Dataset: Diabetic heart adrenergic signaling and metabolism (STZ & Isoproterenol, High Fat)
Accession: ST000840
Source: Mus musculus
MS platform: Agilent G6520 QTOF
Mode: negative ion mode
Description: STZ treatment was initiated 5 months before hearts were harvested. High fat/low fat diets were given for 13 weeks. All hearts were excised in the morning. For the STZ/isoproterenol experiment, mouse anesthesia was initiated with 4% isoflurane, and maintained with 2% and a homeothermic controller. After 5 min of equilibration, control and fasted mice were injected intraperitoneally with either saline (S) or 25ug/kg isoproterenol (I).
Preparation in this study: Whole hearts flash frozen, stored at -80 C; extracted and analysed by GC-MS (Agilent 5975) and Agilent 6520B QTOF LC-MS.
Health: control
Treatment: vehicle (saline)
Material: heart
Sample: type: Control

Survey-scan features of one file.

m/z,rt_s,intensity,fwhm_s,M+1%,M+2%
938.967,1408,8.0e2,106,-,-
828.964,1410,1.0e3,148,-,-
418.095,1411,1.7e3,12,-,-
318.873,1411,8.3e2,30,-,-
174.946,1412,2.0e3,235,-,-
366.874,1412,1.1e3,62,-,-
262.992,1414,1.6e3,20,-,-
535.064,1415,1.4e3,29,-,-
440.855,1417,1.3e3,55,36,-
233.049,1418,8.0e2,8,-,-
314.892,1419,1.1e3,37,-,-
433.280,1420,1.0e3,32,-,-
283.252,1421,1.6e3,51,-,-
260.907,1421,1.1e3,102,-,-
841.945,1423,1.2e3,8,-,-
335.886,1424,1.2e3,15,-,-
330.904,1426,1.0e3,15,-,-
397.850,1427,1.0e3,110,-,-
350.845,1431,9.5e2,90,-,-
176.037,1433,9.1e2,66,-,-
398.847,1434,8.3e2,69,-,-
332.846,1435,8.9e2,69,-,-
603.939,1437,9.9e2,66,-,-
335.889,1438,1.5e3,138,-,-
372.956,1438,1.3e3,22,-,-
338.879,1438,1.1e3,9,-,-
534.792,1438,9.0e2,29,40,-
158.917,1439,8.8e2,13,-,-
306.063,1440,1.8e3,91,-,-
347.032,1440,1.1e3,12,-,-
463.958,1441,1.9e3,12,19,-
346.042,1441,1.3e3,12,-,-
456.818,1441,1.1e3,9,-,-
368.984,1441,9.1e2,8,-,-
525.959,1441,8.2e2,10,-,-
474.825,1442,1.7e3,25,45,35
352.843,1442,1.1e3,86,-,-
294.877,1442,1.0e3,43,-,-
456.814,1442,9.5e2,32,-,-
485.959,1442,8.0e2,10,-,-
262.994,1443,2.9e3,18,-,-
194.897,1443,2.4e3,13,-,-
503.981,1443,1.8e3,14,30,-
194.924,1443,1.7e3,13,-,-
330.899,1443,9.9e2,14,-,-
273.871,1444,9.1e2,13,-,-
338.975,1450,1.3e3,9,-,-
344.997,1452,2.0e3,9,-,-
344.994,1453,2.3e3,10,-,-
347.023,1454,1.2e3,8,-,-
257.913,1455,2.2e3,225,-,-
364.874,1456,2.2e3,38,-,-
314.891,1456,1.2e3,30,-,-
330.905,1456,1.0e3,9,-,-
259.911,1457,1.3e3,8,-,-
352.846,1457,9.3e2,9,-,-
395.852,1457,8.2e2,50,-,-
262.993,1462,2.1e3,12,-,-
194.897,1463,1.9e3,11,-,-
194.925,1463,1.4e3,11,-,-
938.969,1463,8.0e2,35,-,-
318.873,1467,8.9e2,46,-,-
198.945,1468,2.3e3,336,-,-
380.890,1468,9.5e2,119,-,-
366.876,1470,1.0e3,12,-,-
138.932,1474,1.3e3,48,-,-
310.889,1475,2.7e3,260,-,-
259.909,1476,1.4e3,14,-,-
260.909,1476,1.2e3,48,-,-
603.940,1476,9.4e2,20,-,-
352.844,1477,1.3e3,41,-,-
506.006,1477,8.4e2,5,-,-
370.853,1478,9.8e2,74,-,-
350.846,1478,9.2e2,54,-,-
311.892,1478,8.7e2,30,-,-
206.059,1479,1.8e3,12,-,-
338.478,1480,2.5e3,13,23,-
382.087,1480,2.0e3,11,-,-
299.489,1480,1.6e3,13,-,-
261.003,1480,1.4e3,9,-,-
329.473,1480,8.6e2,14,-,-
208.526,1481,4.3e3,11,22,-
599.991,1481,1.1e3,11,-,-
134.040,1482,3.2e3,13,-,-
522.013,1482,3.1e3,10,21,-
290.485,1482,2.9e3,13,-,-
346.042,1482,2.2e3,13,-,-
500.003,1482,2.1e3,12,-,-
172.516,1482,1.9e3,13,-,-
274.869,1482,1.7e3,246,27,-
266.078,1482,1.5e3,10,-,-
312.487,1482,1.3e3,13,-,-
581.977,1482,1.2e3,12,41,-
269.506,1483,1.7e3,10,33,-
506.012,1483,8.2e2,7,-,-
251.498,1484,8.6e2,12,-,-
938.966,1485,8.8e2,110,-,-
347.031,1485,8.7e2,20,-,-
338.980,1486,9.1e2,11,-,-
314.892,1490,9.4e2,27,-,-
194.896,1494,2.0e3,10,-,-
272.869,1497,2.2e3,8,-,-
176.035,1499,8.7e2,77,-,-
318.873,1500,1.0e3,32,-,-
397.850,1500,1.0e3,34,-,-
229.003,1503,1.0e3,32,-,-
311.894,1504,9.5e2,39,-,-
136.929,1507,3.8e3,328,-,-
314.889,1507,1.0e3,8,-,-
370.853,1512,9.7e2,26,-,-
332.845,1520,1.0e3,55,-,-
229.001,1520,8.3e2,19,-,-
194.896,1521,1.9e3,17,-,-
350.843,1522,8.0e2,12,-,-
364.874,1525,2.1e3,127,-,-
116.952,1525,1.6e3,90,-,-
194.916,1526,1.7e3,9,-,-
230.906,1526,9.1e2,22,-,-
1040.004,1529,8.2e2,85,-,-
122.962,1531,1.8e3,231,-,-
338.882,1533,1.4e3,135,-,-
316.869,1533,8.3e2,54,-,-
116.955,1535,1.4e3,7,-,-
370.854,1536,8.1e2,49,-,-
230.903,1539,8.2e2,7,-,-
318.871,1539,8.2e2,22,-,-
395.852,1540,1.1e3,44,-,-
268.889,1542,8.7e2,19,-,-
116.954,1543,1.5e3,87,-,-
311.896,1545,1.1e3,50,-,-
397.849,1546,1.0e3,48,-,-
259.909,1551,1.7e3,165,-,-
330.902,1553,1.1e3,39,-,-
294.876,1553,8.9e2,31,-,-
230.905,1553,8.2e2,18,-,-
176.918,1553,8.1e2,8,-,-
380.891,1558,8.3e2,15,-,-
173.949,1559,2.2e3,300,-,-
505.969,1559,1.8e3,31,-,-
534.791,1559,9.1e2,18,-,-
440.855,1561,1.4e3,78,-,-
293.880,1561,8.9e2,19,-,-
603.943,1561,8.5e2,19,-,-
176.036,1563,8.6e2,30,-,-
395.854,1563,8.5e2,21,-,-
230.906,1563,8.4e2,35,-,-
1121.984,1564,8.5e2,299,-,-
396.849,1565,3.5e3,235,-,-
439.857,1566,8.0e2,37,-,-
366.873,1567,1.2e3,91,-,-
397.847,1568,1.1e3,18,-,-
398.847,1569,9.4e2,51,-,-
313.896,1569,8.8e2,64,-,-
534.787,1569,8.3e2,27,-,-
338.883,1570,1.2e3,25,-,-
350.845,1570,9.2e2,51,-,-
395.849,1570,8.1e2,16,-,-
262.993,1572,2.7e3,62,-,-
314.891,1572,1.2e3,83,-,-
260.907,1572,1.2e3,97,-,-
312.894,1573,2.4e3,277,-,-
318.872,1573,8.1e2,65,-,-
330.894,1574,1.0e3,5,-,-
337.884,1575,1.7e3,202,-,-
294.879,1575,9.4e2,15,-,-
447.987,1576,2.7e3,12,-,-
214.904,1576,2.3e3,276,-,-
370.853,1576,9.5e2,30,-,-
155.939,1577,1.6e3,267,-,-
372.954,1577,8.9e2,68,-,-
191.010,1580,1.3e3,47,-,-
116.951,1580,1.1e3,9,-,-
397.851,1581,1.1e3,24,-,-
293.877,1581,1.1e3,35,-,-
332.844,1581,8.9e2,47,-,-
335.888,1583,1.6e3,110,-,-
306.063,1583,1.6e3,102,-,-
275.094,1583,8.3e2,23,-,-
311.893,1585,8.6e2,25,-,-
938.972,1588,8.3e2,12,-,-
449.274,1589,1.0e3,8,-,-
294.878,1590,8.2e2,28,-,-
196.895,1593,1.7e3,179,-,-
432.247,1593,1.6e3,24,-,-
473.265,1594,1.3e3,17,-,-
274.870,1594,1.0e3,14,-,-
475.282,1594,9.9e2,10,-,-
462.248,1594,8.1e2,11,-,-
603.942,1595,1.3e3,7,-,-
607.351,1595,1.3e3,19,-,-
503.259,1595,1.2e3,14,-,-
682.317,1595,8.3e2,6,-,-
672.315,1595,8.3e2,15,-,-
607.359,1596,1.4e3,6,-,-
663.338,1596,8.6e2,8,-,-
729.341,1596,8.1e2,9,-,-
587.288,1597,1.1e3,10,56,-
631.323,1597,8.2e2,19,-,-
210.921,1598,2.6e3,146,-,-
661.344,1598,1.1e3,16,-,-
619.318,1598,8.9e2,26,-,-
505.243,1598,8.3e2,6,-,-
288.897,1599,4.1e3,145,-,-
617.325,1599,1.3e3,25,-,-
327.014,1599,1.3e3,6,-,-
715.344,1599,9.3e2,17,-,-
268.889,1599,9.1e2,32,-,-
671.320,1599,8.9e2,16,-,-
618.323,1599,8.7e2,29,-,-
602.302,1599,8.3e2,8,-,-
233.913,1600,4.3e3,273,-,-
449.270,1600,1.5e3,29,-,-
306.064,1600,1.4e3,35,-,-
489.266,1600,1.4e3,34,44,-
591.311,1600,1.4e3,14,-,-
701.348,1600,1.1e3,17,-,-
663.325,1600,9.5e2,12,-,-
637.325,1600,9.5e2,15,-,-
727.339,1601,1.1e3,13,67,-
233.031,1601,8.9e2,4,-,-
487.266,1602,2.2e3,35,-,-
461.261,1602,2.0e3,44,-,-
489.259,1602,1.7e3,20,-,-
635.332,1602,1.4e3,17,-,-
459.283,1602,1.2e3,14,-,-
697.329,1602,1.0e3,24,-,-
601.300,1603,1.8e3,8,-,-
699.359,1603,1.6e3,17,60,-
459.289,1603,1.2e3,16,-,-
435.264,1603,1.1e3,41,-,-
513.276,1603,8.3e2,14,-,-
700.348,1603,8.2e2,14,-,-
407.264,1604,2.2e3,51,-,-
287.899,1604,1.6e3,137,-,-
643.338,1604,1.3e3,19,-,-
416.252,1604,1.2e3,21,42,-
753.354,1604,1.0e3,19,-,-
309.087,1605,9.8e2,17,-,-
174.050,1605,8.6e2,60,-,-
699.351,1606,1.3e3,21,-,-
473.270,1606,9.9e2,12,-,-
380.889,1606,9.7e2,66,-,-
289.897,1606,8.0e2,32,-,-
433.278,1607,3.3e3,38,42,-
157.115,1607,1.9e3,12,-,-
242.164,1607,1.4e3,11,-,-
673.341,1607,1.3e3,31,-,-
434.271,1607,1.3e3,16,-,-
501.247,1607,1.1e3,24,-,-
447.258,1608,1.5e3,37,-,-
156.938,1608,9.8e2,10,-,-
581.345,1609,1.3e3,36,-,-
402.995,1609,1.2e3,6,44,54
274.868,1609,9.7e2,21,-,-
475.279,1609,9.4e2,5,-,-
330.905,1609,8.8e2,14,-,-
479.278,1609,8.1e2,9,-,-
463.257,1610,1.2e3,41,-,-
416.252,1610,1.2e3,20,-,-
635.316,1610,1.2e3,5,-,-
563.097,1611,1.3e3,12,-,-
607.361,1611,1.2e3,22,-,-
393.017,1611,1.1e3,10,-,-
452.979,1611,9.6e2,9,-,-
446.999,1611,9.4e2,15,-,-
247.034,1611,9.0e2,11,-,-
565.257,1612,2.0e3,13,-,-
679.193,1612,1.8e3,7,63,-
611.293,1612,1.6e3,8,39,-
428.992,1612,1.2e3,8,-,-
393.015,1612,1.1e3,11,-,-
564.100,1612,8.0e2,5,-,-
509.117,1613,9.8e2,7,-,-
434.275,1613,9.8e2,8,-,-
591.277,1614,2.6e3,8,-,-
247.031,1614,1.1e3,25,-,-
171.129,1615,2.2e3,15,-,-
280.971,1615,1.3e3,13,-,-
563.238,1615,9.4e2,11,-,-
475.279,1615,8.2e2,10,-,-
938.967,1616,1.1e3,23,-,-
390.237,1616,1.0e3,48,-,-
110.995,1616,9.3e2,19,-,-
194.901,1617,2.6e3,60,-,-
592.285,1617,1.1e3,6,-,-
399.037,1618,2.7e3,14,33,58
330.964,1618,2.0e3,9,-,-
603.939,1618,1.6e3,138,-,-
449.277,1618,1.1e3,19,48,-
503.260,1618,8.8e2,26,-,-
637.309,1619,3.8e3,11,34,19
394.961,1619,8.4e2,5,-,-
345.053,1620,2.2e3,10,33,-
444.961,1620,1.2e3,8,-,-
635.337,1620,8.7e2,18,-,-
380.962,1621,3.0e3,8,-,-
262.995,1621,1.7e3,75,-,-
444.954,1621,1.3e3,12,-,-
233.031,1621,8.8e2,20,-,-
567.269,1623,2.5e3,11,37,18
667.297,1623,2.2e3,11,37,-
494.952,1623,1.9e3,6,-,-
617.290,1623,1.8e3,11,41,-
430.957,1624,3.7e3,7,13,-
335.887,1624,8.1e2,16,-,-
617.297,1625,1.6e3,8,45,-
1123.273,1625,1.3e3,12,-,-
1123.390,1625,1.1e3,15,-,-
330.904,1625,8.9e2,32,-,-
480.954,1626,2.3e3,8,-,-
544.948,1626,1.5e3,8,-,-
199.160,1626,1.4e3,9,-,-
423.029,1626,1.2e3,15,39,-
227.190,1626,9.7e2,13,-,-
260.909,1628,8.8e2,35,-,-
434.272,1628,8.5e2,10,-,-
530.948,1629,1.1e3,9,-,-
287.898,1630,1.0e3,11,-,-
481.218,1630,8.2e2,12,-,-
213.173,1631,8.9e2,9,-,-
697.288,1632,8.3e2,9,-,-
622.300,1633,1.0e3,10,-,-
639.322,1633,8.3e2,10,-,-
309.158,1634,1.4e3,9,-,-
523.085,1634,1.1e3,22,-,-
353.184,1634,1.0e3,10,-,-
995.976,1634,8.1e2,59,-,-
227.192,1635,4.1e3,9,23,-
279.151,1635,1.4e3,12,-,-
385.050,1635,1.2e3,7,-,-
297.140,1635,1.1e3,11,-,-
253.207,1635,9.4e2,20,-,-
383.051,1635,9.2e2,12,-,-
522.092,1636,2.2e3,25,-,-
433.276,1636,1.9e3,32,-,-
790.511,1637,1.1e3,17,-,-
563.044,1637,9.0e2,6,-,-
485.245,1637,8.1e2,14,-,-
331.255,1638,1.5e3,7,-,-
447.258,1638,1.1e3,23,-,-
565.042,1638,9.3e2,24,-,-
330.968,1638,8.7e2,12,-,-
327.219,1639,4.1e3,15,29,-
303.219,1639,2.0e3,16,-,-
241.206,1640,2.8e3,11,-,-
329.234,1640,1.7e3,19,-,-
174.948,1640,9.6e2,37,-,-
359.104,1641,2.5e3,14,33,24
409.222,1642,2.0e3,13,29,-
467.120,1642,1.8e3,11,-,-
349.189,1642,8.8e2,9,-,-
335.887,1642,8.6e2,13,-,-
599.299,1643,1.9e3,17,-,-
587.086,1643,9.6e2,16,45,-
138.932,1643,8.5e2,50,-,-
828.964,1644,1.6e3,290,-,-
337.192,1644,1.5e3,8,-,-
307.181,1644,1.5e3,10,-,-
580.058,1644,1.3e3,16,-,-
938.972,1644,1.0e3,51,-,-
628.306,1644,9.9e2,9,-,-
381.218,1644,9.6e2,8,-,-
539.124,1644,8.8e2,19,-,-
594.109,1644,8.2e2,14,-,-
569.079,1644,8.0e2,22,-,-
581.053,1645,1.5e3,19,46,-
596.297,1645,1.4e3,7,-,-
463.100,1645,1.1e3,10,-,-
408.140,1646,2.1e3,14,-,-
427.122,1646,2.0e3,13,-,-
485.067,1646,1.6e3,17,40,-
971.473,1646,1.1e3,34,53,-
146.021,1646,8.9e2,41,-,-
579.057,1647,3.1e3,12,-,-
524.264,1647,2.3e3,16,35,-
339.187,1647,2.1e3,9,-,-
487.064,1647,1.8e3,16,39,-
595.106,1647,1.2e3,16,-,-
435.248,1647,8.8e2,8,-,-
595.299,1648,4.1e3,15,-,-
351.205,1649,1.2e3,15,-,-
284.253,1649,1.1e3,16,-,-
593.110,1650,1.6e3,21,-,-
269.237,1651,1.6e3,15,-,-
321.197,1651,1.3e3,11,-,-
556.305,1651,1.2e3,14,-,-
945.465,1651,1.0e3,45,-,-
435.244,1651,9.2e2,5,-,-
395.238,1653,1.3e3,21,-,-
473.262,1653,9.0e2,20,-,-
777.266,1653,8.0e2,13,73,-
461.237,1654,4.3e3,35,-,-
241.205,1654,9.3e2,26,-,-
623.314,1655,3.2e3,15,-,-
699.301,1655,1.1e3,10,-,-
380.960,1655,1.0e3,43,-,-
227.192,1656,1.0e3,41,-,-
292.878,1656,9.2e2,6,-,-
194.899,1657,3.1e3,54,-,-
325.169,1658,1.4e3,25,-,-
